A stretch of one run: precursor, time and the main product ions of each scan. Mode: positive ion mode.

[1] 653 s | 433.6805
75.014 2
80.948 5
89.060 6
185.097 22
187.052 10
188.933 3
205.039 6
248.081 18
249.029 12
258.102 6
302.091 43
365.663 4
374.666 15
375.168 18
375.670 6
381.674 100
382.176 59
382.675 16
395.672 5
411.686 15
412.187 4

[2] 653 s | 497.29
81.070 3
86.097 3
95.086 4
104.107 54
105.111 3
184.073 46
185.076 3
251.237 3
325.273 100
326.277 24
478.328 4

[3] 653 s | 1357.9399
198.954 34
223.169 100
224.173 45
239.217 44
263.200 87
264.204 58
267.231 55
280.193 45
349.300 41
353.168 47
449.404 50
541.944 50

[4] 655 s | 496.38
95.086 3
104.107 63
105.111 4
184.073 51
185.077 4
325.273 100
478.329 5
496.379 6

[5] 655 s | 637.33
89.060 6
109.101 3
121.101 4
133.086 6
158.190 3
176.992 14
283.019 41
284.022 4
311.257 100
312.261 20
321.272 4
355.320 15
356.320 6
357.054 6
483.324 5
540.638 3
637.331 39

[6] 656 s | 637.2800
89.060 4
92.107 5
125.877 3
133.086 4
176.992 13
283.018 51
311.257 100
312.262 18
355.317 6
357.052 5
361.273 5
483.331 11
545.278 4

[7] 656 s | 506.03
80.948 3
89.061 2
92.100 4
133.086 2
172.100 3
176.993 3
195.003 53
209.973 2
211.987 2
223.990 3
251.000 3
253.015 100
254.018 20
265.015 15
266.020 2
277.016 9
308.055 2
313.274 21
430.938 22
431.942 3
447.448 2
461.985 3

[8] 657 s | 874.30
165.069 16
166.077 24
181.101 39
182.104 5
191.085 5
194.073 11
209.096 100
210.099 18
219.091 5
226.122 10

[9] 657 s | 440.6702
166.134 7
185.098 100
186.104 7
338.654 22
339.158 14
350.152 14
350.656 56
351.158 35
367.658 12
372.651 41
373.153 18
373.651 6
374.667 17
375.170 100
375.671 58
376.175 24
388.663 35
389.167 13
397.164 13
397.664 7
402.661 20
403.163 15

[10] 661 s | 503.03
73.029 3
89.060 8
92.106 6
99.092 3
131.073 3
155.011 2
172.099 11
221.991 5
223.989 4
251.017 100
252.021 16
253.015 88
254.018 12
263.018 10
265.015 3
275.018 8
277.015 7
313.273 47
314.277 15
428.940 37
429.942 5
445.270 3

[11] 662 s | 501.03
85.029 3
88.040 2
145.049 2
209.992 2
221.991 3
249.003 2
251.018 100
252.019 13
263.018 7
275.018 7
313.236 2
313.273 73
426.943 26
427.947 6

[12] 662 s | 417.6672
60.082 3
80.948 3
92.106 9
185.098 13
336.124 7
365.661 100
366.163 47
366.664 20
367.168 2
372.669 2
373.171 2
380.243 9
381.247 3
387.658 6
388.159 2
394.662 2
395.165 3
395.673 14
396.172 3
396.668 3
398.252 3

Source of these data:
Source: Theonella swinhoei
Acquired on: Q Exactive
Preparation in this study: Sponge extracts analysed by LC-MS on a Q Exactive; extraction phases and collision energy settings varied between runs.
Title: Theonella swinhoei (white chemotype)
Accession: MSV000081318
